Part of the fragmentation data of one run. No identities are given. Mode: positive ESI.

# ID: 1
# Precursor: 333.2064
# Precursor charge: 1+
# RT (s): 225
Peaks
	81.070 : 55
	93.070 : 58
	95.086 : 57
	105.070 : 47
	107.086 : 70
	119.085 : 100
	121.101 : 59
	131.085 : 74
	133.101 : 92
	135.080 : 51
	143.070 : 52
	145.101 : 50
	149.096 : 76
	157.101 : 49
	161.096 : 80
	165.091 : 54
	171.116 : 61
	173.132 : 70
	209.132 : 64
	255.211 : 80
	269.189 : 70
	297.185 : 46

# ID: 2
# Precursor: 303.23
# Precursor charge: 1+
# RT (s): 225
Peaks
	81.070 : 100
	93.070 : 32
	95.086 : 57
	105.070 : 58
	107.086 : 54
	109.101 : 42
	121.101 : 36
	123.081 : 50
	131.085 : 31
	133.101 : 37
	135.080 : 33
	145.101 : 39
	147.117 : 31
	149.132 : 42
	153.091 : 68
	187.148 : 35
	189.164 : 32
	227.180 : 31
	229.159 : 40
	267.210 : 46
	285.039 : 38
	285.221 : 64

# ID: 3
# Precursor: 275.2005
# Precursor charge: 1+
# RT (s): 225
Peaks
	67.055 : 26
	69.070 : 23
	79.055 : 23
	81.070 : 45
	83.086 : 18
	91.055 : 47
	93.070 : 39
	95.086 : 42
	105.070 : 72
	107.086 : 34
	109.101 : 22
	119.086 : 68
	121.101 : 27
	131.085 : 31
	133.101 : 83
	145.101 : 42
	147.117 : 65
	149.096 : 27
	159.117 : 30
	161.133 : 22
	173.132 : 18
	275.200 : 100

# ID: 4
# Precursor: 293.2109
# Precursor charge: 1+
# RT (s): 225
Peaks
	55.055 : 51
	67.055 : 86
	69.070 : 58
	79.055 : 59
	81.070 : 100
	83.086 : 55
	91.055 : 45
	93.070 : 74
	95.049 : 61
	95.086 : 97
	97.065 : 58
	97.102 : 56
	105.070 : 55
	107.086 : 85
	109.101 : 53
	119.086 : 56
	121.101 : 53
	125.096 : 50
	133.101 : 48
	151.112 : 71
	275.200 : 78
	293.210 : 63

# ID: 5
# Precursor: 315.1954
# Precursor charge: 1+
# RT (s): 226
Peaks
	95.086 : 20
	105.070 : 19
	107.086 : 22
	119.086 : 27
	121.101 : 18
	133.065 : 28
	133.101 : 21
	145.101 : 20
	149.096 : 19
	157.101 : 19
	161.096 : 21
	171.117 : 46
	185.132 : 30
	187.111 : 27
	213.127 : 56
	215.107 : 18
	255.174 : 19
	255.211 : 26
	269.190 : 26
	285.185 : 39
	297.185 : 100
	315.196 : 23

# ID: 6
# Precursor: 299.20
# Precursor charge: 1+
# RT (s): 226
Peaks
	81.070 : 20
	93.070 : 19
	95.086 : 26
	105.070 : 22
	107.086 : 24
	119.086 : 28
	131.085 : 22
	133.101 : 22
	143.085 : 18
	145.101 : 26
	157.101 : 23
	159.117 : 26
	169.101 : 21
	171.117 : 25
	183.117 : 24
	197.132 : 29
	213.127 : 19
	214.130 : 35
	239.179 : 25
	253.195 : 21
	281.190 : 24
	299.200 : 100

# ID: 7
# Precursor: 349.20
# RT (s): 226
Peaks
	55.055 : 16
	67.055 : 15
	81.070 : 24
	83.050 : 19
	93.070 : 22
	95.086 : 22
	99.044 : 19
	105.070 : 23
	107.086 : 22
	109.102 : 19
	114.092 : 15
	119.086 : 33
	121.101 : 22
	131.085 : 21
	133.101 : 19
	145.101 : 24
	147.117 : 16
	157.101 : 18
	159.116 : 19
	261.146 : 19
	317.172 : 33
	349.198 : 100

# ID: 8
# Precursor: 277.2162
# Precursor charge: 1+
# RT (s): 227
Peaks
	55.055 : 18
	67.055 : 57
	69.070 : 26
	71.086 : 16
	79.055 : 50
	81.070 : 68
	83.086 : 21
	91.055 : 26
	93.070 : 100
	95.086 : 65
	105.070 : 26
	107.086 : 84
	109.101 : 35
	119.086 : 33
	121.101 : 75
	133.101 : 44
	135.117 : 81
	145.101 : 19
	147.117 : 22
	149.132 : 48
	161.132 : 14
	277.216 : 39

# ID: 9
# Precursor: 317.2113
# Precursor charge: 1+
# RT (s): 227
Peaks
	93.070 : 25
	97.065 : 20
	105.070 : 38
	107.086 : 20
	121.065 : 100
	131.086 : 24
	135.081 : 24
	145.101 : 43
	147.080 : 24
	157.101 : 20
	159.117 : 33
	161.096 : 21
	173.132 : 25
	183.117 : 19
	199.148 : 22
	201.127 : 20
	213.127 : 20
	239.179 : 35
	251.179 : 27
	281.189 : 21
	299.200 : 46
	317.211 : 28

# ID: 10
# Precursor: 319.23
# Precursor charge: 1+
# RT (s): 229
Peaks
	81.070 : 66
	93.070 : 56
	95.086 : 63
	105.070 : 74
	107.086 : 100
	119.086 : 61
	121.065 : 68
	121.101 : 58
	123.117 : 47
	131.085 : 69
	133.065 : 44
	133.101 : 57
	137.096 : 45
	145.101 : 71
	147.117 : 45
	151.112 : 47
	157.101 : 42
	159.117 : 66
	173.133 : 45
	185.132 : 44
	198.136 : 44
	300.204 : 64

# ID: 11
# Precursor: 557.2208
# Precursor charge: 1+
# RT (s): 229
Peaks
	195.063 : 78
	196.066 : 4
	213.073 : 33
	281.099 : 100
	282.102 : 9
	299.110 : 37
	367.136 : 38
	385.146 : 16
	453.172 : 9
	471.185 : 6
	557.226 : 5

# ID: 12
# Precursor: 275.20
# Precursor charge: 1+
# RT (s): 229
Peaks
	55.055 : 23
	67.055 : 25
	69.070 : 21
	81.070 : 44
	91.055 : 43
	93.070 : 38
	95.086 : 40
	105.070 : 78
	107.086 : 41
	119.086 : 81
	121.101 : 25
	131.085 : 46
	133.101 : 95
	145.101 : 41
	147.117 : 69
	149.096 : 22
	159.117 : 31
	171.117 : 25
	173.133 : 21
	189.127 : 22
	257.190 : 22
	275.200 : 100

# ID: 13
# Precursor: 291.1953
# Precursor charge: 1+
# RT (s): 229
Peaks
	55.055 : 37
	67.055 : 45
	81.070 : 67
	93.070 : 46
	95.086 : 49
	105.070 : 39
	107.086 : 44
	109.065 : 29
	109.101 : 37
	117.070 : 28
	119.086 : 55
	121.101 : 30
	131.086 : 45
	133.101 : 33
	135.080 : 50
	137.096 : 29
	145.101 : 44
	147.080 : 54
	149.096 : 58
	161.096 : 54
	273.185 : 45
	291.195 : 100

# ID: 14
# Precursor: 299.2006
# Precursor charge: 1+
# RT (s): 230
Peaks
	55.055 : 29
	69.071 : 16
	95.086 : 32
	97.102 : 52
	109.101 : 14
	133.065 : 16
	145.101 : 15
	157.101 : 20
	171.117 : 20
	183.117 : 29
	197.133 : 39
	211.112 : 24
	211.148 : 17
	212.119 : 21
	215.107 : 19
	225.128 : 20
	229.122 : 40
	239.179 : 15
	243.138 : 16
	253.195 : 48
	281.190 : 47
	299.201 : 100

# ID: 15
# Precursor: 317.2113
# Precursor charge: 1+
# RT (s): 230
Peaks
	55.055 : 92
	69.070 : 54
	95.086 : 78
	97.101 : 100
	107.086 : 49
	109.101 : 35
	119.086 : 38
	157.101 : 56
	159.117 : 39
	169.101 : 40
	171.117 : 50
	183.117 : 90
	197.132 : 87
	211.112 : 69
	211.147 : 36
	212.119 : 56
	225.127 : 46
	229.122 : 70
	243.138 : 38
	253.195 : 67
	281.190 : 66
	299.200 : 65

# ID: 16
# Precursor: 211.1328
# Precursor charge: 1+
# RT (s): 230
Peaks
	55.055 : 22
	67.055 : 22
	79.055 : 22
	81.034 : 100
	81.070 : 31
	83.050 : 41
	83.086 : 37
	91.055 : 24
	93.070 : 17
	95.049 : 32
	95.086 : 11
	97.101 : 12
	105.070 : 20
	107.086 : 13
	119.086 : 20
	129.070 : 11
	131.086 : 13
	133.101 : 14
	147.117 : 18
	157.101 : 18
	175.112 : 15
	193.122 : 18

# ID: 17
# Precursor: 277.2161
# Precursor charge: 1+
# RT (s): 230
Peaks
	55.019 : 39
	55.055 : 32
	67.055 : 65
	69.070 : 39
	79.055 : 52
	81.070 : 82
	83.086 : 39
	91.055 : 30
	93.070 : 100
	95.086 : 72
	105.070 : 37
	107.086 : 79
	109.101 : 35
	111.081 : 87
	119.086 : 41
	121.101 : 65
	133.101 : 55
	135.044 : 52
	135.117 : 53
	147.117 : 38
	149.132 : 31
	277.216 : 50

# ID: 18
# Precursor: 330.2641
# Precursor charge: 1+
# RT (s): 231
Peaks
	57.071 : 19
	60.045 : 100
	67.055 : 6
	71.086 : 22
	80.050 : 4
	81.070 : 16
	83.050 : 4
	93.070 : 5
	95.049 : 4
	95.086 : 6
	120.081 : 15
	121.065 : 7
	123.117 : 8
	138.091 : 5
	141.127 : 36
	151.112 : 8
	154.123 : 5
	156.102 : 10
	172.133 : 10
	203.107 : 5
	312.253 : 9
	330.264 : 19

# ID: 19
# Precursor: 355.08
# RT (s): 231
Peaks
	69.034 : 100
	70.037 : 9
	165.055 : 84
	166.058 : 18
	177.066 : 11
	215.010 : 11
	216.014 : 12
	217.007 : 58
	218.011 : 5
	259.054 : 4
	286.056 : 10
	287.050 : 32

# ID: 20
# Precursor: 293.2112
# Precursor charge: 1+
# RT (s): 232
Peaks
	55.055 : 18
	67.055 : 26
	71.086 : 27
	79.055 : 17
	81.070 : 31
	83.086 : 18
	93.070 : 22
	95.050 : 85
	95.086 : 36
	99.081 : 14
	107.086 : 19
	109.101 : 20
	119.086 : 17
	121.101 : 15
	133.101 : 14
	145.101 : 15
	149.096 : 16
	151.112 : 100
	163.112 : 28
	165.127 : 19
	177.127 : 14
	293.211 : 99

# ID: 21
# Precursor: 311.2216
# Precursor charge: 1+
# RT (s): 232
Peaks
	55.055 : 21
	67.055 : 57
	71.086 : 100
	79.055 : 21
	81.070 : 36
	83.050 : 20
	83.086 : 22
	91.055 : 18
	93.070 : 38
	95.049 : 17
	95.086 : 46
	97.101 : 21
	99.081 : 54
	107.086 : 23
	109.101 : 66
	119.086 : 19
	121.101 : 18
	133.101 : 21
	139.112 : 78
	151.112 : 47
	161.096 : 17
	293.211 : 23

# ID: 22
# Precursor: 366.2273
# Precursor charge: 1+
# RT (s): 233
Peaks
	105.070 : 5
	121.101 : 5
	143.085 : 18
	155.085 : 7
	157.101 : 10
	169.101 : 8
	171.117 : 7
	183.117 : 21
	184.125 : 18
	185.132 : 24
	197.132 : 30
	215.106 : 5
	225.164 : 100
	226.167 : 12
	229.123 : 10
	239.179 : 18
	243.138 : 12
	243.174 : 9
	267.174 : 21
	269.190 : 5
	271.169 : 32
	285.185 : 14

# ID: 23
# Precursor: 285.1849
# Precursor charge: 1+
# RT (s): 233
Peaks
	71.086 : 9
	119.086 : 6
	121.101 : 6
	143.085 : 8
	145.101 : 7
	155.085 : 12
	157.101 : 10
	169.101 : 27
	171.117 : 7
	173.096 : 7
	183.117 : 57
	184.120 : 7
	187.112 : 12
	197.132 : 55
	198.137 : 9
	211.112 : 7
	225.164 : 34
	239.179 : 100
	240.183 : 16
	253.086 : 10
	267.174 : 15
	285.185 : 12

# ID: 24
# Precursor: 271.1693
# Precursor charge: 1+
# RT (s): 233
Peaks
	55.055 : 5
	69.071 : 5
	71.086 : 9
	143.085 : 58
	155.086 : 8
	157.101 : 46
	169.101 : 33
	171.117 : 12
	173.096 : 7
	183.117 : 49
	184.125 : 100
	185.132 : 36
	187.112 : 27
	197.132 : 14
	201.127 : 19
	215.107 : 13
	225.164 : 100
	226.167 : 18
	229.122 : 18
	243.174 : 30
	244.178 : 6
	271.169 : 61

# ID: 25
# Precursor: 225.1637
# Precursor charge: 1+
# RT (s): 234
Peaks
	55.055 : 4
	93.070 : 2
	141.070 : 2
	143.086 : 5
	145.101 : 6
	155.085 : 13
	156.093 : 2
	157.101 : 6
	168.093 : 7
	169.101 : 15
	170.109 : 16
	171.116 : 5
	181.101 : 6
	182.109 : 5
	183.117 : 30
	184.124 : 11
	195.117 : 4
	196.125 : 9
	197.132 : 18
	198.136 : 3
	210.140 : 6
	225.164 : 100

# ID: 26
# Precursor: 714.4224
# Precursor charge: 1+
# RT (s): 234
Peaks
	143.085 : 10
	183.117 : 11
	184.125 : 12
	185.132 : 21
	197.132 : 15
	215.106 : 6
	225.164 : 100
	226.167 : 10
	229.122 : 9
	239.180 : 10
	243.138 : 22
	243.174 : 8
	245.047 : 8
	267.067 : 7
	267.174 : 42
	269.191 : 7
	271.169 : 83
	272.173 : 9
	285.185 : 51
	286.188 : 7
	313.180 : 13
	331.190 : 14

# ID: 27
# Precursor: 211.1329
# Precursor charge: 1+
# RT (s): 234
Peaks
	55.055 : 21
	67.055 : 22
	79.055 : 23
	81.034 : 100
	81.070 : 29
	83.050 : 45
	83.086 : 35
	91.055 : 26
	93.070 : 18
	95.050 : 34
	95.086 : 12
	97.102 : 12
	105.070 : 21
	107.086 : 11
	119.086 : 22
	129.070 : 14
	131.086 : 13
	133.101 : 14
	147.117 : 16
	157.101 : 17
	175.112 : 15
	193.122 : 20

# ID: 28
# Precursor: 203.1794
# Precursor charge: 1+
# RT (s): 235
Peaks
	67.055 : 6
	69.070 : 9
	81.070 : 24
	83.086 : 5
	91.055 : 5
	93.070 : 15
	95.086 : 58
	96.089 : 3
	105.070 : 29
	107.086 : 36
	109.101 : 46
	119.086 : 54
	120.089 : 4
	121.101 : 19
	123.117 : 8
	133.101 : 35
	135.117 : 4
	147.117 : 57
	148.120 : 5
	161.132 : 22
	175.148 : 23
	203.179 : 100

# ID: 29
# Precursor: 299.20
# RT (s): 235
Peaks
	81.070 : 25
	95.086 : 27
	105.070 : 23
	107.086 : 23
	109.101 : 19
	119.086 : 30
	131.085 : 20
	133.101 : 21
	145.101 : 21
	147.080 : 27
	151.112 : 21
	157.101 : 20
	159.116 : 19
	161.096 : 25
	171.117 : 28
	173.132 : 22
	183.117 : 23
	197.132 : 33
	201.127 : 22
	215.143 : 31
	281.190 : 27
	299.200 : 100

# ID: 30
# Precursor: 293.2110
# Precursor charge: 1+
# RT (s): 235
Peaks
	55.055 : 25
	67.055 : 22
	69.071 : 17
	71.086 : 16
	79.055 : 24
	81.070 : 35
	83.086 : 22
	93.070 : 21
	95.050 : 100
	95.086 : 32
	105.070 : 18
	107.086 : 23
	109.101 : 16
	119.086 : 20
	121.101 : 18
	133.101 : 15
	145.101 : 19
	149.096 : 23
	151.112 : 35
	163.112 : 37
	275.201 : 15
	293.211 : 88

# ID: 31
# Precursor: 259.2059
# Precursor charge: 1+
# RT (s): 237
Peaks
	81.070 : 23
	93.070 : 25
	95.086 : 36
	105.070 : 28
	107.086 : 31
	109.102 : 27
	119.086 : 31
	121.101 : 22
	131.086 : 25
	133.101 : 38
	143.086 : 17
	145.101 : 42
	147.117 : 29
	157.101 : 23
	159.117 : 53
	171.117 : 24
	173.133 : 61
	185.133 : 28
	199.148 : 22
	201.164 : 100
	241.195 : 30
	259.206 : 34

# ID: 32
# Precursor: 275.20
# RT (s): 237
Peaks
	55.055 : 20
	67.055 : 27
	69.071 : 21
	79.055 : 22
	81.070 : 39
	83.086 : 16
	91.055 : 44
	93.070 : 32
	95.086 : 34
	105.070 : 74
	107.086 : 29
	109.102 : 17
	119.086 : 72
	121.101 : 22
	131.086 : 30
	133.101 : 82
	135.081 : 16
	145.101 : 33
	147.117 : 59
	159.117 : 28
	161.133 : 17
	275.201 : 100

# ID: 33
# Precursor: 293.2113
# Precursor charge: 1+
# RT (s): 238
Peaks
	55.055 : 30
	67.055 : 33
	69.070 : 22
	71.086 : 27
	79.055 : 26
	81.070 : 45
	83.086 : 27
	91.055 : 22
	93.070 : 37
	95.050 : 82
	95.086 : 42
	105.070 : 20
	107.086 : 28
	109.102 : 23
	119.086 : 26
	121.101 : 22
	145.101 : 21
	149.096 : 26
	151.112 : 96
	163.112 : 35
	165.127 : 21
	293.211 : 100

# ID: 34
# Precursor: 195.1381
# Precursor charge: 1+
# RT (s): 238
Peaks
	67.055 : 56
	69.070 : 18
	79.055 : 34
	81.034 : 45
	81.070 : 100
	83.050 : 34
	91.055 : 31
	93.070 : 71
	95.086 : 50
	97.065 : 20
	105.070 : 15
	107.049 : 17
	107.086 : 37
	117.070 : 16
	121.065 : 21
	131.086 : 19
	133.101 : 44
	135.117 : 70
	149.132 : 31
	159.117 : 27
	177.127 : 25
	195.138 : 32

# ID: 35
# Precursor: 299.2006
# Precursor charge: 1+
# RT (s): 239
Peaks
	81.070 : 9
	95.086 : 9
	107.086 : 8
	119.086 : 8
	133.101 : 8
	145.101 : 8
	147.080 : 33
	157.101 : 7
	159.117 : 8
	161.096 : 17
	171.117 : 7
	173.096 : 17
	173.132 : 10
	187.112 : 7
	187.148 : 10
	197.132 : 10
	201.127 : 31
	215.143 : 13
	241.159 : 8
	271.205 : 9
	281.190 : 8
	299.200 : 100

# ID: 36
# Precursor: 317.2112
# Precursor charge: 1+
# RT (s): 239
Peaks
	69.070 : 14
	81.070 : 25
	93.070 : 15
	95.086 : 15
	107.086 : 23
	109.101 : 15
	119.086 : 23
	121.101 : 22
	133.101 : 19
	135.117 : 24
	145.101 : 14
	147.080 : 100
	148.084 : 17
	151.112 : 14
	159.117 : 15
	161.096 : 16
	173.133 : 19
	187.148 : 22
	201.127 : 41
	215.143 : 23
	271.205 : 27
	299.200 : 18

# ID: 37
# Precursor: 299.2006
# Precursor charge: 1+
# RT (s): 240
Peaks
	81.070 : 18
	95.086 : 30
	107.086 : 24
	109.101 : 28
	119.086 : 22
	121.101 : 17
	133.101 : 19
	145.101 : 22
	147.080 : 31
	159.080 : 21
	159.117 : 21
	161.096 : 24
	173.096 : 80
	173.132 : 29
	174.099 : 18
	177.127 : 23
	187.148 : 46
	197.132 : 25
	201.127 : 35
	215.143 : 39
	271.205 : 38
	299.200 : 100

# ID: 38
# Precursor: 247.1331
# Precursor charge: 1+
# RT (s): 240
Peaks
	69.071 : 47
	83.050 : 31
	93.070 : 24
	95.086 : 31
	107.086 : 57
	119.086 : 19
	121.065 : 44
	123.044 : 20
	123.081 : 100
	135.081 : 84
	147.081 : 27
	159.117 : 27
	163.075 : 66
	169.101 : 40
	173.132 : 23
	183.117 : 38
	187.112 : 37
	201.128 : 51
	211.112 : 84
	229.122 : 34
	231.053 : 38
	247.133 : 75

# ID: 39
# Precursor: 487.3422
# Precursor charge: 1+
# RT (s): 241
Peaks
	95.086 : 36
	107.086 : 35
	109.101 : 29
	119.086 : 40
	121.101 : 34
	133.101 : 18
	135.117 : 42
	147.116 : 17
	173.132 : 31
	175.148 : 59
	177.163 : 24
	187.148 : 26
	189.164 : 41
	215.143 : 38
	233.153 : 17
	315.196 : 18
	423.326 : 78
	424.329 : 19
	441.337 : 58
	442.340 : 19
	469.332 : 100
	470.337 : 29

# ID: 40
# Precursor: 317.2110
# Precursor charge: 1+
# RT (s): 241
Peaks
	69.070 : 49
	95.086 : 40
	107.086 : 61
	109.101 : 57
	119.086 : 55
	121.101 : 41
	123.080 : 51
	133.101 : 64
	137.096 : 47
	147.080 : 77
	151.112 : 44
	159.117 : 44
	173.096 : 43
	173.132 : 62
	177.127 : 65
	187.148 : 73
	197.132 : 45
	201.127 : 74
	215.143 : 66
	247.133 : 45
	271.205 : 100
	299.200 : 95

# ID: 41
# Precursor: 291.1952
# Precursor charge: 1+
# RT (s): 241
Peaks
	55.055 : 36
	57.034 : 31
	67.055 : 38
	79.055 : 47
	81.070 : 73
	83.086 : 31
	91.055 : 31
	93.070 : 34
	95.086 : 29
	97.102 : 36
	105.070 : 34
	107.086 : 41
	109.065 : 51
	117.070 : 47
	119.086 : 81
	121.065 : 28
	131.085 : 50
	135.080 : 100
	145.101 : 59
	147.080 : 71
	161.096 : 35
	273.185 : 34

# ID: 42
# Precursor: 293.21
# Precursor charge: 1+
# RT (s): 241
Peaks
	55.055 : 58
	67.055 : 76
	71.086 : 47
	79.055 : 67
	81.070 : 100
	83.086 : 45
	91.055 : 48
	93.070 : 73
	95.049 : 64
	95.086 : 76
	97.102 : 50
	107.086 : 82
	119.086 : 79
	125.096 : 50
	133.101 : 46
	135.080 : 53
	136.084 : 44
	145.101 : 45
	149.096 : 59
	151.112 : 92
	275.200 : 60
	293.211 : 66

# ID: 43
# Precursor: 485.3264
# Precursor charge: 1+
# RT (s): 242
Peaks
	95.086 : 11
	107.086 : 6
	119.086 : 8
	121.101 : 6
	133.101 : 6
	135.117 : 4
	145.101 : 4
	147.117 : 5
	173.132 : 4
	175.148 : 6
	185.096 : 5
	187.148 : 9
	189.164 : 4
	215.143 : 5
	255.174 : 18
	273.185 : 5
	301.180 : 7
	319.190 : 100
	320.194 : 16
	467.317 : 9

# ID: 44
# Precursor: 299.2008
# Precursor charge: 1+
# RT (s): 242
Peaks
	93.070 : 15
	95.086 : 26
	107.086 : 26
	109.101 : 23
	119.086 : 18
	133.101 : 18
	145.101 : 15
	147.080 : 21
	157.101 : 15
	159.117 : 15
	161.096 : 18
	171.117 : 15
	173.096 : 67
	173.132 : 21
	177.127 : 15
	187.148 : 39
	197.133 : 24
	201.128 : 28
	215.143 : 32
	229.123 : 14
	271.205 : 35
	299.200 : 100

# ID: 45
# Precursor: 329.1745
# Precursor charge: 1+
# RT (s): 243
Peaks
	81.070 : 7
	93.070 : 16
	105.070 : 15
	107.086 : 11
	109.102 : 9
	117.070 : 7
	119.086 : 16
	121.101 : 17
	129.070 : 7
	131.086 : 8
	145.065 : 25
	145.101 : 11
	147.080 : 85
	149.060 : 100
	150.063 : 8
	151.075 : 7
	159.081 : 8
	163.076 : 9
	165.091 : 9
	173.096 : 10
	185.132 : 7
	195.117 : 9

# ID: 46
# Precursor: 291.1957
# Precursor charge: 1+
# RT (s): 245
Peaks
	55.055 : 19
	57.034 : 100
	67.055 : 35
	79.055 : 25
	81.070 : 37
	85.065 : 21
	91.055 : 42
	93.070 : 27
	95.086 : 21
	105.070 : 34
	107.086 : 24
	109.065 : 39
	117.070 : 34
	119.086 : 36
	131.086 : 35
	135.081 : 56
	145.101 : 38
	147.080 : 27
	157.101 : 22
	159.117 : 19
	161.096 : 19
	217.159 : 27

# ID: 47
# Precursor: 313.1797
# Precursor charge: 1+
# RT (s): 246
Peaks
	55.055 : 32
	81.070 : 9
	83.050 : 100
	95.086 : 10
	97.065 : 7
	105.070 : 9
	107.086 : 13
	141.127 : 9
	145.065 : 7
	147.080 : 14
	157.101 : 7
	159.116 : 9
	171.116 : 7
	173.096 : 10
	173.132 : 7
	183.117 : 16
	187.112 : 9
	201.127 : 18
	211.112 : 18
	215.106 : 9
	229.122 : 16
	313.179 : 20

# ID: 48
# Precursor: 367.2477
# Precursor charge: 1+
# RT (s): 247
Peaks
	55.055 : 53
	67.055 : 81
	79.055 : 54
	81.070 : 88
	85.065 : 43
	91.055 : 51
	93.070 : 60
	95.049 : 44
	95.086 : 57
	105.070 : 49
	107.049 : 70
	107.086 : 88
	109.101 : 55
	119.086 : 64
	121.101 : 45
	133.101 : 57
	137.096 : 66
	147.117 : 41
	149.096 : 100
	163.112 : 67
	165.127 : 46
	275.200 : 80

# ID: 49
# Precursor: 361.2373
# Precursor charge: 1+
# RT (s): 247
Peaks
	69.070 : 41
	81.070 : 36
	95.086 : 78
	105.070 : 38
	109.101 : 38
	119.086 : 60
	133.101 : 37
	143.085 : 34
	145.101 : 40
	147.080 : 90
	147.117 : 37
	149.060 : 35
	157.101 : 51
	159.081 : 39
	161.132 : 69
	171.117 : 57
	173.132 : 37
	185.132 : 69
	189.127 : 100
	199.148 : 53
	213.128 : 37
	255.211 : 62

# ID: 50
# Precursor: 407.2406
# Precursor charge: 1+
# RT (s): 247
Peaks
	94.066 : 14
	119.061 : 17
	195.092 : 19
	196.095 : 5
	212.118 : 100
	213.122 : 28
	313.145 : 6
	314.148 : 4
	407.242 : 33

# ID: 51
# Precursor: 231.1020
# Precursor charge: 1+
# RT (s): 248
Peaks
	161.096 : 8
	171.081 : 20
	173.060 : 100
	174.063 : 10
	189.091 : 11
	213.091 : 5

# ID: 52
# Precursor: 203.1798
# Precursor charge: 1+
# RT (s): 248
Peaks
	67.055 : 4
	69.071 : 7
	81.070 : 21
	83.086 : 3
	91.055 : 3
	93.070 : 12
	95.086 : 57
	96.089 : 3
	105.070 : 18
	107.086 : 30
	109.102 : 38
	110.105 : 3
	119.086 : 18
	121.101 : 21
	123.117 : 8
	133.101 : 22
	135.117 : 4
	147.117 : 44
	148.120 : 4
	161.133 : 19
	175.148 : 9
	203.180 : 100

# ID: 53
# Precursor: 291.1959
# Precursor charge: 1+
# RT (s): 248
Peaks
	55.055 : 44
	67.055 : 43
	79.055 : 44
	81.070 : 70
	83.086 : 28
	91.055 : 37
	93.070 : 35
	95.086 : 26
	97.102 : 51
	105.070 : 35
	107.086 : 49
	117.070 : 33
	119.086 : 100
	121.065 : 28
	125.096 : 28
	131.086 : 35
	135.080 : 22
	145.101 : 46
	147.080 : 88
	161.096 : 26
	273.185 : 35
	291.195 : 23

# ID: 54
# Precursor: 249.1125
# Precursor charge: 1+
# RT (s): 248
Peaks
	161.096 : 11
	171.080 : 28
	173.060 : 100
	174.063 : 10
	185.096 : 4
	189.091 : 17
	213.091 : 9
	231.102 : 5

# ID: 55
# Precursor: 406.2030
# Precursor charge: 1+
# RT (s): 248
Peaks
	94.066 : 13
	119.061 : 12
	195.092 : 18
	212.118 : 100
	213.122 : 10
	313.145 : 9

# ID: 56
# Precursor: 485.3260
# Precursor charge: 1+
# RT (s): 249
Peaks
	81.070 : 24
	93.070 : 18
	95.086 : 42
	105.070 : 18
	107.086 : 31
	109.101 : 27
	119.086 : 42
	121.101 : 32
	133.101 : 24
	135.117 : 21
	145.101 : 24
	147.117 : 26
	159.117 : 24
	161.133 : 18
	173.132 : 26
	175.148 : 25
	185.132 : 21
	187.148 : 37
	255.176 : 19
	319.190 : 100
	467.314 : 21
	485.320 : 66

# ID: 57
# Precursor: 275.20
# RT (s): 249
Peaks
	55.055 : 20
	67.055 : 25
	69.070 : 23
	79.055 : 20
	81.070 : 42
	91.054 : 37
	93.070 : 34
	95.086 : 36
	105.070 : 70
	107.086 : 35
	109.101 : 23
	119.085 : 57
	121.101 : 21
	131.085 : 27
	133.101 : 81
	145.101 : 37
	147.117 : 75
	149.096 : 23
	159.117 : 36
	161.132 : 19
	257.189 : 18
	275.200 : 100

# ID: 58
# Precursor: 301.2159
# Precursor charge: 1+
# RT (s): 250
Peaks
	93.070 : 47
	95.086 : 44
	105.070 : 39
	107.086 : 60
	119.086 : 41
	121.065 : 70
	121.101 : 53
	133.101 : 49
	135.117 : 40
	145.101 : 58
	147.117 : 41
	157.101 : 38
	159.117 : 46
	163.112 : 88
	171.117 : 41
	188.119 : 45
	255.211 : 40
	267.174 : 100
	268.178 : 39
	274.144 : 41
	283.205 : 46
	301.216 : 61

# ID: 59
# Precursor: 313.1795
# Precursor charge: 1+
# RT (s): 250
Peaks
	55.055 : 34
	57.071 : 25
	67.055 : 33
	69.070 : 30
	71.086 : 32
	81.070 : 48
	83.050 : 98
	83.086 : 22
	85.102 : 39
	93.070 : 36
	95.086 : 42
	99.081 : 22
	105.070 : 29
	107.086 : 46
	109.101 : 26
	113.096 : 24
	119.086 : 29
	121.101 : 35
	141.127 : 25
	183.116 : 35
	211.112 : 29
	313.179 : 100

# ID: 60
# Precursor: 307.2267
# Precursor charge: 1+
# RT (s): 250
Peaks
	81.070 : 21
	93.070 : 12
	95.086 : 26
	105.070 : 13
	107.086 : 15
	109.101 : 13
	119.086 : 15
	121.101 : 19
	123.117 : 7
	131.086 : 8
	133.101 : 13
	135.117 : 12
	145.101 : 8
	147.117 : 24
	149.132 : 13
	159.117 : 12
	161.132 : 13
	173.132 : 14
	187.148 : 17
	201.164 : 8
	243.211 : 100
	244.214 : 16

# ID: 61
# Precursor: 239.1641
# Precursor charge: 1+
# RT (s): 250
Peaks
	67.055 : 33
	69.070 : 37
	71.050 : 23
	79.055 : 34
	81.070 : 62
	83.086 : 28
	91.054 : 23
	93.070 : 100
	95.049 : 66
	95.086 : 55
	97.065 : 51
	105.070 : 61
	107.049 : 21
	107.086 : 61
	109.065 : 20
	119.086 : 43
	133.101 : 28
	143.086 : 23
	161.132 : 29
	163.112 : 23
	183.117 : 29
	185.132 : 22

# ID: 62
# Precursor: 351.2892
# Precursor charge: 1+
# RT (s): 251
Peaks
	55.055 : 20
	57.071 : 96
	67.055 : 66
	69.070 : 45
	71.086 : 35
	79.055 : 28
	81.070 : 100
	83.086 : 22
	93.070 : 59
	95.086 : 81
	97.065 : 20
	97.101 : 22
	105.070 : 18
	107.086 : 46
	109.101 : 38
	119.086 : 21
	121.101 : 61
	123.117 : 15
	133.101 : 17
	135.117 : 38
	139.112 : 21
	333.279 : 27

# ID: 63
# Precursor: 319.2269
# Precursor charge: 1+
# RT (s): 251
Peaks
	81.070 : 47
	95.086 : 62
	105.070 : 69
	107.086 : 64
	109.101 : 53
	119.086 : 80
	121.101 : 66
	123.117 : 44
	131.085 : 100
	133.101 : 53
	137.096 : 58
	145.101 : 94
	147.117 : 40
	157.101 : 50
	159.117 : 79
	161.132 : 39
	171.117 : 44
	173.132 : 45
	185.133 : 64
	199.148 : 46
	201.164 : 91
	319.225 : 41

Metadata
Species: Euphorbiaceae
Acquired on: Q-Exactive Plus
Preparation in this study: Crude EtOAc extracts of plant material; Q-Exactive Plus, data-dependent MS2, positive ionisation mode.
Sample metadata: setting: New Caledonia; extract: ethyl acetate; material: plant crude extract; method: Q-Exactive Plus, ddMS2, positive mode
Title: New Caledonian Euphorbiaceae part1
Accession: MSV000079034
